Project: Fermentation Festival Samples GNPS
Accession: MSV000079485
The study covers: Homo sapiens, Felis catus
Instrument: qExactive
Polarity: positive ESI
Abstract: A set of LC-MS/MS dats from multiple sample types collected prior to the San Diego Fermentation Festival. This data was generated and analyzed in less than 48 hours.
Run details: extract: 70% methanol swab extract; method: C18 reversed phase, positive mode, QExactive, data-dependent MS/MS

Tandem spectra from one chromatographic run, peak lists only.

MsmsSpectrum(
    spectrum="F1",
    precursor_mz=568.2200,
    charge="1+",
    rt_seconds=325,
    mz=np.array([105.034,149.060,193.086]),
    intensity=np.array([12,100,13])
)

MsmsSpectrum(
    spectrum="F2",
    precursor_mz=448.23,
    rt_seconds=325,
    mz=np.array([105.034,149.060,163.075]),
    intensity=np.array([38,51,100])
)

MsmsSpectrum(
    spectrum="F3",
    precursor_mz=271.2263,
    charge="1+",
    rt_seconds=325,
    mz=np.array([107.086,109.101,111.117,113.096,121.101,123.117,133.101,147.117,161.132,217.195]),
    intensity=np.array([25,39,21,100,19,28,21,17,18,33])
)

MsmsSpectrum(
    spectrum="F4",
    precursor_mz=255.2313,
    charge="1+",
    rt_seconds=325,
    mz=np.array([107.086,109.101,121.101,125.096,135.117,139.112,149.132,153.127,163.148,219.210]),
    intensity=np.array([55,52,92,37,100,38,88,39,56,75])
)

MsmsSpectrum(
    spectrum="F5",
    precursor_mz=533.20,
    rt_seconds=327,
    mz=np.array([105.034,163.075,197.012,209.064,301.108,381.100,399.111,503.137,504.140,521.148]),
    intensity=np.array([100,68,12,5,8,33,17,83,9,5])
)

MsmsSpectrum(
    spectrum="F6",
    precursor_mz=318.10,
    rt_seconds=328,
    mz=np.array([160.991,179.001,197.012,215.022,295.085]),
    intensity=np.array([3,23,100,34,6])
)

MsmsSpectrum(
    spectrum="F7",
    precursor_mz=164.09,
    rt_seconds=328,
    mz=np.array([105.034,106.037]),
    intensity=np.array([44,100])
)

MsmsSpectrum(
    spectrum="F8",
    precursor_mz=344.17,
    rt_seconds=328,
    mz=np.array([105.034,106.037,163.075,164.079]),
    intensity=np.array([100,53,98,99])
)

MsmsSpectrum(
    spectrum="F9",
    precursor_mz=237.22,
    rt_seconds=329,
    mz=np.array([107.086,109.101,111.044,121.101,123.117,135.117,141.091,149.132,219.211,237.221]),
    intensity=np.array([36,42,54,65,36,76,47,50,100,96])
)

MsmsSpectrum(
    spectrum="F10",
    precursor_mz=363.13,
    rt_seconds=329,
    mz=np.array([105.034,106.037,163.075,164.079,165.081,166.083,179.001,197.012,198.015,215.022]),
    intensity=np.array([100,26,37,20,7,3,5,21,5,6])
)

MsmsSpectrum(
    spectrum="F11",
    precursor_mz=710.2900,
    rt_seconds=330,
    mz=np.array([105.034,163.075,164.078,243.099,244.102,245.105,365.135,366.139,367.141,368.144]),
    intensity=np.array([11,9,4,3,4,2,52,98,100,49])
)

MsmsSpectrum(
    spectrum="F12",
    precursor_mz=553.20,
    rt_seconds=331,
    mz=np.array([185.115,191.008,247.070,265.081,321.143,333.094,409.195,431.167,465.258,553.203]),
    intensity=np.array([32,8,10,32,17,30,70,24,26,100])
)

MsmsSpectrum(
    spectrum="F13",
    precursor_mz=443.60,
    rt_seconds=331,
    mz=np.array([100.112,105.034,150.984,163.075,164.079,212.984,235.005,253.015,293.047,311.057]),
    intensity=np.array([5,90,6,100,6,5,21,43,8,23])
)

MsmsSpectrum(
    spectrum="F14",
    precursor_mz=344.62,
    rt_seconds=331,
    mz=np.array([105.034,106.037,163.075,164.079,165.081]),
    intensity=np.array([100,53,93,92,3])
)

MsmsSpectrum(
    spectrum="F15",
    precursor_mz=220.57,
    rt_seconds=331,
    mz=np.array([105.034,106.037,163.075,179.001,197.012,215.022]),
    intensity=np.array([100,2,21,7,31,10])
)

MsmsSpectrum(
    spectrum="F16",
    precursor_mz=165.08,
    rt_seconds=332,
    mz=np.array([105.034,106.037,107.039,141.978,165.081]),
    intensity=np.array([80,78,100,3,99])
)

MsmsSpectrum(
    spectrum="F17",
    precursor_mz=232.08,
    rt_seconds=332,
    mz=np.array([105.034,106.037,163.075,179.001,197.012,215.022]),
    intensity=np.array([100,2,8,12,58,20])
)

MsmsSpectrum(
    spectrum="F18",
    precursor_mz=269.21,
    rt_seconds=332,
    mz=np.array([107.086,109.101,121.101,123.117,135.117,137.132,149.132,155.143,223.205,251.200]),
    intensity=np.array([39,35,56,19,100,24,26,76,36,81])
)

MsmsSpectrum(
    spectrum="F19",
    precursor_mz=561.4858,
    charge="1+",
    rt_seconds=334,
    mz=np.array([109.101,123.117,293.247,307.263,321.278,419.388,433.403,525.466,543.476,561.487]),
    intensity=np.array([42,25,24,35,28,25,25,30,47,100])
)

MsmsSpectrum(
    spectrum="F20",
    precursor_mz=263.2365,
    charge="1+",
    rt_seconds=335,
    mz=np.array([109.101,121.101,123.117,133.101,135.117,149.132,161.132,175.148,245.226,263.237]),
    intensity=np.array([70,29,32,36,26,24,32,27,100,99])
)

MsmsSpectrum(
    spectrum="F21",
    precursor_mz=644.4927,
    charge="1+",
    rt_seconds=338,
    mz=np.array([111.117,113.133,117.091,131.070,133.086,175.097,177.112]),
    intensity=np.array([8,3,12,5,100,2,21])
)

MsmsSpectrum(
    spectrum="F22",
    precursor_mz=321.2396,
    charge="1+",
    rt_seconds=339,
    mz=np.array([100.894,239.131,257.142,275.152,293.163,303.230,321.240]),
    intensity=np.array([2,4,57,100,4,13,99])
)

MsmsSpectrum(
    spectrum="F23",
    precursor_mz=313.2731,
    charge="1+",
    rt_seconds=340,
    mz=np.array([107.086,109.101,111.117,123.117,133.101,141.127,147.117,155.143,161.132,245.226]),
    intensity=np.array([43,100,56,67,61,42,55,54,56,87])
)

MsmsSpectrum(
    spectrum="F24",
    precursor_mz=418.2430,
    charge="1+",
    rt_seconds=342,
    mz=np.array([123.008,141.018,159.029,169.013,187.023,197.080,215.018,225.075,243.086,271.081]),
    intensity=np.array([9,41,48,65,100,3,35,8,9,5])
)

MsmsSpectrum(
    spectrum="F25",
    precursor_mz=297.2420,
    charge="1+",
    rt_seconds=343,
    mz=np.array([107.086,109.101,121.101,123.117,127.112,135.117,153.127,155.143,169.122,279.231]),
    intensity=np.array([10,49,12,26,15,15,8,9,100,21])
)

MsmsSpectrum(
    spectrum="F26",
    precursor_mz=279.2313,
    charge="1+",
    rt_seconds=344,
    mz=np.array([107.086,109.101,121.101,123.117,127.112,135.117,137.132,149.023,169.122,279.231]),
    intensity=np.array([11,76,16,36,15,15,12,22,100,32])
)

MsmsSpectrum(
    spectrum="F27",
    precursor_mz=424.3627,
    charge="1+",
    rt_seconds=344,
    mz=np.array([111.117,113.132,117.091,133.086,151.096,177.112,195.123,239.149,401.166,407.336]),
    intensity=np.array([4,3,3,100,8,15,7,24,2,3])
)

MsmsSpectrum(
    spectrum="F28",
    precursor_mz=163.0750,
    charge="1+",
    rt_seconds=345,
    mz=np.array([105.034,116.966,139.982,163.075]),
    intensity=np.array([100,3,16,39])
)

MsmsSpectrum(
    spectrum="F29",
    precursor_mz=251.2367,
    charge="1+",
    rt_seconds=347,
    mz=np.array([107.086,109.101,121.101,123.117,135.117,141.127,151.148,153.127,169.159,251.236]),
    intensity=np.array([7,33,18,7,11,14,10,4,100,40])
)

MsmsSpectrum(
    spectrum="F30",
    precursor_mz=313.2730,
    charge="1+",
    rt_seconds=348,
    mz=np.array([107.086,109.101,111.117,123.117,133.101,141.127,147.117,155.143,161.132,245.226]),
    intensity=np.array([46,100,55,90,66,84,47,92,49,74])
)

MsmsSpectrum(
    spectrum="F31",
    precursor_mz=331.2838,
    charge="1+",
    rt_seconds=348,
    mz=np.array([109.101,111.117,121.101,123.117,133.101,141.127,147.117,155.143,161.132,245.226]),
    intensity=np.array([100,66,40,70,51,52,49,57,48,79])
)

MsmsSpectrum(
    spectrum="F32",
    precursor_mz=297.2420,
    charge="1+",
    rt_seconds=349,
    mz=np.array([107.086,109.101,121.101,135.117,153.127,169.158,183.138,251.237,261.221,279.231]),
    intensity=np.array([31,33,36,43,100,21,81,30,18,19])
)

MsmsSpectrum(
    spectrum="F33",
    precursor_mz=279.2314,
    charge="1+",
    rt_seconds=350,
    mz=np.array([107.086,109.101,121.101,123.117,135.117,149.023,149.096,153.127,261.221,279.231]),
    intensity=np.array([49,51,51,22,63,20,16,100,18,27])
)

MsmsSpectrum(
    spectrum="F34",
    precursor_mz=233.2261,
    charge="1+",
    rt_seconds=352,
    mz=np.array([107.086,109.101,121.101,123.117,135.117,137.132,149.132,151.148,163.148,233.226]),
    intensity=np.array([21,18,100,7,94,9,32,14,8,78])
)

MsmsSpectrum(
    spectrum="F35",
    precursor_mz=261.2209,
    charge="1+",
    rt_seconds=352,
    mz=np.array([107.086,109.101,121.101,135.117,147.117,149.132,161.132,233.226,243.210,261.221]),
    intensity=np.array([14,16,24,24,13,17,12,12,69,100])
)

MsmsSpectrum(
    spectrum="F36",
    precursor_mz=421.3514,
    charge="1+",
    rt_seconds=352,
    mz=np.array([111.117,113.133,125.132,133.086,151.096,177.112,180.990,195.122,239.149]),
    intensity=np.array([5,2,3,100,7,12,4,5,10])
)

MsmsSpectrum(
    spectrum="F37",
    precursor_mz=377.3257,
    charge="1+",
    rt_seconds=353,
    mz=np.array([107.070,111.117,113.133,133.086,151.096,177.112,195.123,354.202]),
    intensity=np.array([9,6,2,100,15,12,40,4])
)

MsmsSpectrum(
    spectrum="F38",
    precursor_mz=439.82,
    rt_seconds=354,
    mz=np.array([102.068,117.091,124.081,131.070,133.086,134.089,151.096,177.112,239.149,240.152]),
    intensity=np.array([9,4,8,4,100,18,4,16,10,7])
)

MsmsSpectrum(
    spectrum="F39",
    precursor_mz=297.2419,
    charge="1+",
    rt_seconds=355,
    mz=np.array([107.086,109.101,121.101,123.117,135.117,149.132,167.143,169.122,233.226,243.210]),
    intensity=np.array([61,44,100,18,79,36,40,26,58,22])
)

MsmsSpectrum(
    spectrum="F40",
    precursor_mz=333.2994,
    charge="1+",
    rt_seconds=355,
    mz=np.array([107.071,111.117,113.133,131.988,133.086,151.096,185.092]),
    intensity=np.array([12,4,4,3,63,100,3])
)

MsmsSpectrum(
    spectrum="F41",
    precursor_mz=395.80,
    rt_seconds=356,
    mz=np.array([102.068,107.071,133.086,134.089,151.096,177.112,178.115,195.123,196.126,378.329]),
    intensity=np.array([7,4,100,14,6,15,6,23,15,4])
)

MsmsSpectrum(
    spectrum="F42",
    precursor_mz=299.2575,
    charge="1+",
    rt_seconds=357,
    mz=np.array([109.101,111.117,113.096,121.101,123.117,135.117,137.132,147.117,161.132,245.225]),
    intensity=np.array([100,65,46,42,67,44,41,40,36,45])
)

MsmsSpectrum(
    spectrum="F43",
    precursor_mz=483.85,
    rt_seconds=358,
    mz=np.array([102.068,111.117,117.091,124.081,133.086,134.089,177.112,178.115,283.175,284.178]),
    intensity=np.array([8,5,5,4,100,24,19,7,5,4])
)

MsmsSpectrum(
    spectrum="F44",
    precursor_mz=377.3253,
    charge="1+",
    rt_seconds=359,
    mz=np.array([107.070,111.117,133.086,151.096,177.112,195.123]),
    intensity=np.array([9,7,100,14,12,35])
)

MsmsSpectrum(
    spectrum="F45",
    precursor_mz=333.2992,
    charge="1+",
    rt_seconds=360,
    mz=np.array([107.070,111.117,133.086,151.096,300.115]),
    intensity=np.array([16,4,66,100,3])
)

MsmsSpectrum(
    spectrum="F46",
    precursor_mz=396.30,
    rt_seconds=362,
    mz=np.array([102.068,117.091,124.081,131.070,133.086,134.089,177.112,195.123,196.126,197.127]),
    intensity=np.array([10,3,9,5,100,11,18,6,8,9])
)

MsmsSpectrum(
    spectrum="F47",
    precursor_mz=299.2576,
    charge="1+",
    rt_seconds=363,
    mz=np.array([107.086,109.101,111.117,121.101,123.117,133.101,141.127,147.117,245.226,253.252]),
    intensity=np.array([28,58,25,22,54,28,100,18,34,22])
)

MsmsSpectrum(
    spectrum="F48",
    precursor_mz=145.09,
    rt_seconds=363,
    mz=np.array([100.307,103.956,106.759,121.966,122.019]),
    intensity=np.array([2,31,2,100,26])
)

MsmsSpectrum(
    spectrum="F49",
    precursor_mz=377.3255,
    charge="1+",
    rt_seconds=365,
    mz=np.array([107.070,133.086,151.096,177.112,195.122]),
    intensity=np.array([9,100,12,11,32])
)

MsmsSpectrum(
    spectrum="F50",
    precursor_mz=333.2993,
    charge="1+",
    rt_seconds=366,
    mz=np.array([107.070,111.117,127.148,133.086,151.096,237.772]),
    intensity=np.array([17,2,2,70,100,2])
)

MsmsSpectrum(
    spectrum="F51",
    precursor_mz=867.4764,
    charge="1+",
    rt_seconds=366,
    mz=np.array([179.068,259.034,315.096,333.107,343.164,371.159,389.169,445.232]),
    intensity=np.array([4,8,17,5,5,6,25,100])
)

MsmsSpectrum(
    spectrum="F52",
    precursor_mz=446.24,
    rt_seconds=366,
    mz=np.array([179.068,259.034,260.037,315.096,316.100,334.110,344.167,389.170,390.173,446.236]),
    intensity=np.array([18,26,17,24,36,13,16,11,48,100])
)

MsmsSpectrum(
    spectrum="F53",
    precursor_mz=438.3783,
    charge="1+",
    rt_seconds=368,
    mz=np.array([111.117,117.091,133.086,151.096,177.112,183.211,195.123,239.149]),
    intensity=np.array([3,2,100,7,15,3,6,20])
)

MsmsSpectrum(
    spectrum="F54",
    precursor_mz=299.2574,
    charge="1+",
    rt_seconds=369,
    mz=np.array([107.086,109.101,111.117,119.086,121.101,123.117,133.101,147.117,161.132,245.226]),
    intensity=np.array([33,100,44,32,38,54,45,49,42,70])
)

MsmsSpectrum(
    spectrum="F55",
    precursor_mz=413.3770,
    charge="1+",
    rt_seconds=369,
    mz=np.array([109.101,133.101,147.117,159.117,161.132,173.132,213.163,255.210,395.367,413.378]),
    intensity=np.array([19,22,20,54,21,26,26,22,100,27])
)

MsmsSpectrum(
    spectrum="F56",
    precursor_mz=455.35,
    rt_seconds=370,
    mz=np.array([133.086,189.164,207.174,215.143,229.158,231.174,233.153,247.169,437.341,455.352]),
    intensity=np.array([7,30,100,7,63,8,37,25,50,36])
)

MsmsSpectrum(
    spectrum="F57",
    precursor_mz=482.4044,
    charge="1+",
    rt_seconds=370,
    mz=np.array([111.117,117.091,133.086,151.096,177.112,183.210,195.122,239.148,283.174]),
    intensity=np.array([2,3,100,3,21,3,5,4,10])
)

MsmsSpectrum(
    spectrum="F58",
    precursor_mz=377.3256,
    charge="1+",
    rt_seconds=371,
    mz=np.array([107.071,133.086,151.096,177.112,195.123]),
    intensity=np.array([13,100,19,13,37])
)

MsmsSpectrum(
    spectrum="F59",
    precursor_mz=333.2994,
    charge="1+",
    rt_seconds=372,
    mz=np.array([107.070,133.086,151.096]),
    intensity=np.array([18,55,100])
)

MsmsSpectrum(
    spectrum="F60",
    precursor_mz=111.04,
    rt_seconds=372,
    mz=np.array([111.044,111.055,111.081,111.092]),
    intensity=np.array([41,6,100,30])
)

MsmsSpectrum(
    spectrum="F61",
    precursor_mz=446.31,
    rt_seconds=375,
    mz=np.array([101.024,125.060,133.086,179.070,197.081,207.065,225.075,235.132,281.138]),
    intensity=np.array([2,5,2,38,6,100,28,4,12])
)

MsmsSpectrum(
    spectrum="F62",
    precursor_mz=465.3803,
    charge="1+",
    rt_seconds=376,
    mz=np.array([133.086,151.096,177.112,239.148]),
    intensity=np.array([100,3,14,3])
)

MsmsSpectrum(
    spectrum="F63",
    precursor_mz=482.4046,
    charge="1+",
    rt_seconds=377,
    mz=np.array([133.086,151.096,177.112,195.122,239.149,283.175]),
    intensity=np.array([100,2,22,5,5,12])
)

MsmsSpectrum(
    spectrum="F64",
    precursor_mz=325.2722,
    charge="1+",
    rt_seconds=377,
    mz=np.array([107.086,109.101,121.101,123.117,133.101,135.117,137.132,149.133,307.263,325.271]),
    intensity=np.array([18,74,28,47,15,22,27,15,31,100])
)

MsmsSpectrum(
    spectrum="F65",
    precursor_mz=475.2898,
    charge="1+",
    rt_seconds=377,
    mz=np.array([123.008,141.018,159.029,169.013,187.023,197.008,197.080,215.018,225.075,243.086]),
    intensity=np.array([12,53,52,66,100,4,5,20,6,5])
)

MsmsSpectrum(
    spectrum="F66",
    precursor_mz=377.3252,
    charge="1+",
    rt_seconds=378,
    mz=np.array([107.071,133.086,151.096,177.112,195.122]),
    intensity=np.array([11,100,19,10,38])
)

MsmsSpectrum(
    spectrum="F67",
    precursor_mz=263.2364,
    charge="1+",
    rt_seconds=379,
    mz=np.array([109.101,119.086,121.101,123.117,133.101,135.117,147.117,161.133,245.226,263.236]),
    intensity=np.array([48,22,28,25,35,23,28,30,94,100])
)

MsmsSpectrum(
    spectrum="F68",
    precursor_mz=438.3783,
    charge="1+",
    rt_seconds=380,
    mz=np.array([133.086,151.096,177.112,195.122,239.149]),
    intensity=np.array([100,9,16,7,24])
)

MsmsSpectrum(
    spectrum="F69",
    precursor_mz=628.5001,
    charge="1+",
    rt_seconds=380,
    mz=np.array([103.076,111.117,113.133,117.091,127.148,131.070,133.086,177.112,261.108]),
    intensity=np.array([2,5,3,10,3,5,100,20,3])
)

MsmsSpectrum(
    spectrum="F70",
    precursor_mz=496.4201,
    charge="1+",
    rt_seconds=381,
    mz=np.array([103.039,111.117,113.132,117.091,133.086,151.096,177.112,195.123,239.148,283.174]),
    intensity=np.array([5,2,3,3,100,3,20,6,5,12])
)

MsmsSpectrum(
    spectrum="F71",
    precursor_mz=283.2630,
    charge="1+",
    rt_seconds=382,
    mz=np.array([107.086,109.102,111.117,121.101,123.117,135.117,149.133,163.148,219.210,237.221]),
    intensity=np.array([50,53,35,94,43,100,82,39,74,40])
)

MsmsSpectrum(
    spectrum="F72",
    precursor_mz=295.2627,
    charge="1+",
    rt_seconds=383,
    mz=np.array([109.101,119.086,121.101,133.101,135.117,147.117,149.132,161.132,245.226,263.236]),
    intensity=np.array([65,35,42,56,38,44,42,42,100,49])
)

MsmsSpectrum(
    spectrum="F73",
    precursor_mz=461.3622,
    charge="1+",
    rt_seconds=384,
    mz=np.array([107.086,109.065,109.102,135.117,153.091,163.148,179.107,275.272,415.357,443.353]),
    intensity=np.array([7,7,6,9,100,5,10,6,16,21])
)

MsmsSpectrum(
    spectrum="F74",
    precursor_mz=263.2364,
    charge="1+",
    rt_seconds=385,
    mz=np.array([109.101,119.086,121.101,123.117,133.101,135.117,147.117,161.132,245.226,263.237]),
    intensity=np.array([50,22,30,28,38,22,27,29,100,94])
)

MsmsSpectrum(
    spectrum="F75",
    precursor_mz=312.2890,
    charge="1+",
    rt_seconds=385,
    mz=np.array([109.102,121.101,123.117,133.101,135.117,147.117,161.132,175.148,245.226,263.237]),
    intensity=np.array([45,33,32,50,30,35,36,29,100,49])
)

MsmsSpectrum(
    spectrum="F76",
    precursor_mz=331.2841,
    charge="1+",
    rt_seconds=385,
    mz=np.array([109.101,111.117,123.117,137.133,149.096,239.236,246.230,257.247,264.239,313.274]),
    intensity=np.array([100,11,36,15,19,16,6,21,6,82])
)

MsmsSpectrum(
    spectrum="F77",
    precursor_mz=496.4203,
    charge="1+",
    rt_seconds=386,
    mz=np.array([103.076,111.117,117.091,133.086,153.091,177.112,195.123,239.149,283.175,478.336]),
    intensity=np.array([5,3,3,100,5,21,6,5,10,2])
)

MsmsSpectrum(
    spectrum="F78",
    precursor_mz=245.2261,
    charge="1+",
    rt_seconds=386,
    mz=np.array([107.086,119.086,121.101,133.101,147.117,161.132,163.148,175.148,189.164,245.226]),
    intensity=np.array([15,26,23,35,25,31,17,23,15,100])
)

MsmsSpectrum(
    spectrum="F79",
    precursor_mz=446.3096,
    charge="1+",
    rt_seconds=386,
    mz=np.array([125.096,151.075,179.070,197.081,207.065,225.076,243.087,253.143,281.138,360.025]),
    intensity=np.array([9,11,29,27,10,100,5,5,3,2])
)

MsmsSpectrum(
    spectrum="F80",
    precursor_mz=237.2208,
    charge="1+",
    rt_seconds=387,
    mz=np.array([107.086,109.101,121.101,123.117,135.117,137.132,149.132,163.148,219.210,237.221]),
    intensity=np.array([55,42,64,35,70,25,58,30,100,93])
)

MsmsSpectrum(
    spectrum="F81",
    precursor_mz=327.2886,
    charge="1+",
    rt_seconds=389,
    mz=np.array([107.086,109.101,111.117,121.101,123.117,135.117,137.132,147.117,263.272,291.268]),
    intensity=np.array([19,100,68,32,50,31,28,21,20,29])
)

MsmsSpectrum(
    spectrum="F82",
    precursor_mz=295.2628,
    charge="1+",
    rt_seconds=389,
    mz=np.array([109.101,119.086,121.102,123.117,133.101,135.117,147.117,161.132,245.226,263.236]),
    intensity=np.array([69,40,40,41,66,43,45,44,100,39])
)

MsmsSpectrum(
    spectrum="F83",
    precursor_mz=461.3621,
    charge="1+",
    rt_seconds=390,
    mz=np.array([145.101,153.091,185.133,199.148,225.163,239.179,285.184,379.335,425.342,443.354]),
    intensity=np.array([36,68,36,50,42,70,50,100,63,50])
)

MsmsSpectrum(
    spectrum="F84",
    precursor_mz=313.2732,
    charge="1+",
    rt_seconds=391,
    mz=np.array([103.076,109.102,111.117,117.091,123.117,137.133,169.122,239.236,257.247,313.273]),
    intensity=np.array([5,28,4,2,12,6,4,4,18,100])
)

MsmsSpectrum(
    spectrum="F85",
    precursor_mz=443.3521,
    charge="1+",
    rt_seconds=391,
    mz=np.array([145.101,183.117,185.132,197.132,199.148,213.164,225.164,239.179,379.336,425.341]),
    intensity=np.array([43,41,53,48,65,45,40,100,71,47])
)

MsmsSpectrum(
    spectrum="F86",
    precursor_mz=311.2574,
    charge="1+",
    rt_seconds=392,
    mz=np.array([109.101,121.101,123.117,127.112,135.117,149.132,169.122,183.138,261.221,279.231]),
    intensity=np.array([59,19,29,39,26,12,100,14,12,39])
)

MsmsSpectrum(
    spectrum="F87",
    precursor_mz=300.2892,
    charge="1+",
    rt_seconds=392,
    mz=np.array([100.076,107.086,109.102,111.117,114.092,121.101,135.117,149.133,282.278,300.288]),
    intensity=np.array([45,45,57,100,58,60,67,52,54,44])
)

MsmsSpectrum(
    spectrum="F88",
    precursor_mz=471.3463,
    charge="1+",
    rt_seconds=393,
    mz=np.array([121.101,135.117,137.132,147.117,161.132,191.179,203.179,369.315,411.325,471.340]),
    intensity=np.array([18,18,20,40,100,68,24,23,67,71])
)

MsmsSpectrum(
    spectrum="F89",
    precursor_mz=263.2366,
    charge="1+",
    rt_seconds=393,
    mz=np.array([109.101,119.086,121.101,123.117,133.101,147.117,161.132,175.148,245.226,263.237]),
    intensity=np.array([48,22,27,32,32,25,26,20,93,100])
)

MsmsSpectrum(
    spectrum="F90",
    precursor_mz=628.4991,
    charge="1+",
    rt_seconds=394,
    mz=np.array([103.076,111.117,117.091,131.070,133.086,177.112]),
    intensity=np.array([3,6,11,5,100,21])
)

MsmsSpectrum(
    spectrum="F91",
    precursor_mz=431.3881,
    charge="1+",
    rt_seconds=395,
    mz=np.array([109.101,133.101,135.117,145.101,147.117,159.117,161.132,241.195,395.368,413.383]),
    intensity=np.array([49,41,42,40,79,59,51,47,100,47])
)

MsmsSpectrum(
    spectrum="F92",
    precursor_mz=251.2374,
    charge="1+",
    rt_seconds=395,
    mz=np.array([107.086,109.101,121.101,123.117,135.117,141.127,151.148,169.158,233.226,251.236]),
    intensity=np.array([9,42,23,11,15,17,14,100,4,64])
)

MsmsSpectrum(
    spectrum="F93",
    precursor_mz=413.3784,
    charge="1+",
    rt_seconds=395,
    mz=np.array([105.070,109.101,133.101,145.101,147.117,159.117,173.132,201.163,213.164,395.368]),
    intensity=np.array([39,30,44,38,38,95,38,30,34,100])
)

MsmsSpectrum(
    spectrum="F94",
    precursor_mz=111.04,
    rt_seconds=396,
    mz=np.array([102.956]),
    intensity=np.array([100])
)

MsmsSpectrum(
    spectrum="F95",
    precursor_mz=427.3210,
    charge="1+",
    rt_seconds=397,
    mz=np.array([109.102,175.112,225.164,243.174,311.237,325.252,339.268,340.276,381.315,409.306]),
    intensity=np.array([5,5,5,10,6,4,14,36,100,14])
)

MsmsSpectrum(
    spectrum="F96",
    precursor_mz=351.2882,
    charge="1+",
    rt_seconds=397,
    mz=np.array([109.102,123.117,133.101,147.117,161.133,175.147,189.164,193.123,305.283,333.278]),
    intensity=np.array([15,14,19,21,17,22,20,18,17,100])
)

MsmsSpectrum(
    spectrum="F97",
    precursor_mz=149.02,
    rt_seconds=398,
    mz=np.array([105.034,107.086,121.029,121.039,121.101,131.049,149.023]),
    intensity=np.array([79,2,15,2,3,3,100])
)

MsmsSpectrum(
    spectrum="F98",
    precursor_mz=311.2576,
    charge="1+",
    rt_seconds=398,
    mz=np.array([107.086,109.101,121.101,135.117,149.132,153.127,167.143,183.138,233.226,261.221]),
    intensity=np.array([54,46,100,79,39,36,35,29,68,27])
)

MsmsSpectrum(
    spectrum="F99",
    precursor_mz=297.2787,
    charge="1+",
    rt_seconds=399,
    mz=np.array([107.086,109.101,111.117,121.101,123.117,135.117,149.132,163.148,247.241,265.252]),
    intensity=np.array([45,69,39,73,35,100,79,41,58,31])
)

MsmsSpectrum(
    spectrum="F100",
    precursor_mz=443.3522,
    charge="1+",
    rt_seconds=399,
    mz=np.array([109.101,121.101,133.102,135.117,147.117,172.943,217.159,397.193,407.331,425.342]),
    intensity=np.array([66,51,61,45,48,61,47,50,80,100])
)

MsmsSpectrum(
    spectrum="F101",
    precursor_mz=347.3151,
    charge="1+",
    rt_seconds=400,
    mz=np.array([103.076,105.070,107.071,109.102,121.101,133.086,147.116,151.096,161.132,246.284]),
    intensity=np.array([16,4,28,5,4,96,4,100,4,3])
)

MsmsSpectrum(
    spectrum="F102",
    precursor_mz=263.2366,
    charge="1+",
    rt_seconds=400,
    mz=np.array([109.101,119.086,121.101,123.117,133.101,147.117,149.132,161.132,245.226,263.236]),
    intensity=np.array([52,24,23,29,31,26,24,23,90,100])
)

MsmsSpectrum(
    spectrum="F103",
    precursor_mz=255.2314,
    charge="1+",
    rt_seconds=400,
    mz=np.array([107.086,109.101,121.101,125.096,135.117,139.112,149.132,153.127,163.148,219.210]),
    intensity=np.array([58,47,72,41,100,35,86,32,54,79])
)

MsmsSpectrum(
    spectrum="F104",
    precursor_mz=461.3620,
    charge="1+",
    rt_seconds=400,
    mz=np.array([107.086,109.102,133.101,135.117,145.101,161.132,189.091,301.290,425.340,443.352]),
    intensity=np.array([25,45,27,27,31,26,33,27,61,100])
)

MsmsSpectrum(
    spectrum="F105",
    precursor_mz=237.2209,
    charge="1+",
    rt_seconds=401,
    mz=np.array([107.086,109.101,121.101,123.117,135.117,137.132,149.132,163.148,219.210,237.221]),
    intensity=np.array([32,52,66,35,83,23,61,41,96,100])
)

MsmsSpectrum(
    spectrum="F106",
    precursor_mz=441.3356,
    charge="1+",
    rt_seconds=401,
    mz=np.array([109.101,121.101,123.117,133.101,285.184,323.271,340.276,341.284,423.324,441.329]),
    intensity=np.array([9,8,7,9,8,6,38,35,100,67])
)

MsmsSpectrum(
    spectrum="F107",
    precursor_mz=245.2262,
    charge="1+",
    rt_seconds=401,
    mz=np.array([105.070,119.086,121.101,133.101,147.117,149.133,161.132,163.148,175.148,245.226]),
    intensity=np.array([13,23,18,33,22,12,34,15,25,100])
)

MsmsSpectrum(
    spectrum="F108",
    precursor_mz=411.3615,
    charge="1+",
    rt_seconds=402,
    mz=np.array([109.101,145.101,147.116,157.101,159.117,175.112,253.195,369.317,393.353,411.366]),
    intensity=np.array([41,41,34,48,60,62,31,33,100,92])
)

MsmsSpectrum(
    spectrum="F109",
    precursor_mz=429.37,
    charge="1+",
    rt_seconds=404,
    mz=np.array([109.101,135.117,147.117,157.101,159.117,175.112,189.127,253.194,393.351,411.362]),
    intensity=np.array([33,28,25,25,38,34,28,26,68,100])
)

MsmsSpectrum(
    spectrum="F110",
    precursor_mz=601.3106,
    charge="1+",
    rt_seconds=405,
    mz=np.array([179.068,259.034,315.096,443.180,471.175,499.242,501.258,527.237,545.248,601.311]),
    intensity=np.array([21,44,100,15,20,62,9,30,20,60])
)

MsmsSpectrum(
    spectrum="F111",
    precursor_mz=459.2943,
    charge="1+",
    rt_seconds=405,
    mz=np.array([109.029,127.039,153.018,171.029,199.023,217.034]),
    intensity=np.array([2,25,8,12,100,18])
)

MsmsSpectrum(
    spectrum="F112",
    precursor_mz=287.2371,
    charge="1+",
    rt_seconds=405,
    mz=np.array([121.101,123.117,135.117,149.132,163.148,177.127,191.142,259.242,269.225,287.236]),
    intensity=np.array([6,4,5,8,5,31,5,10,6,100])
)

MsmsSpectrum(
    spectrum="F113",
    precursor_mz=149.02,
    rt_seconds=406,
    mz=np.array([105.034,107.086,121.029,121.101,131.049,149.023]),
    intensity=np.array([79,3,16,3,4,100])
)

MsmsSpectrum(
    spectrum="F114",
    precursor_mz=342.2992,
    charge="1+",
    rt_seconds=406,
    mz=np.array([109.101,111.117,121.101,123.117,135.117,211.206,261.258,279.268,307.262,325.272]),
    intensity=np.array([26,9,12,10,11,34,14,39,100,20])
)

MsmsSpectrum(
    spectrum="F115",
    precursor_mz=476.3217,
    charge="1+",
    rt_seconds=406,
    mz=np.array([127.039,153.018,171.029,199.023,217.034,307.109,308.112,313.274,364.175,441.323]),
    intensity=np.array([16,4,6,100,23,3,4,3,5,4])
)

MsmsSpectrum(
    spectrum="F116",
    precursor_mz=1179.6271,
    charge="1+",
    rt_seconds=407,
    mz=np.array([179.068,259.034,315.096,443.179,471.174,499.242,501.256,527.238,545.248,601.310]),
    intensity=np.array([4,17,42,4,12,27,4,27,21,100])
)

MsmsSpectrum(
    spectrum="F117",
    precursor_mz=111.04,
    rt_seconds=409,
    mz=np.array([102.957]),
    intensity=np.array([100])
)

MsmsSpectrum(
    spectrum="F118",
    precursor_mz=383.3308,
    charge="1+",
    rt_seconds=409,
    mz=np.array([109.065,109.101,127.111,135.117,147.117,149.132,161.132,175.148,365.319,383.325]),
    intensity=np.array([63,100,62,55,58,74,99,57,56,51])
)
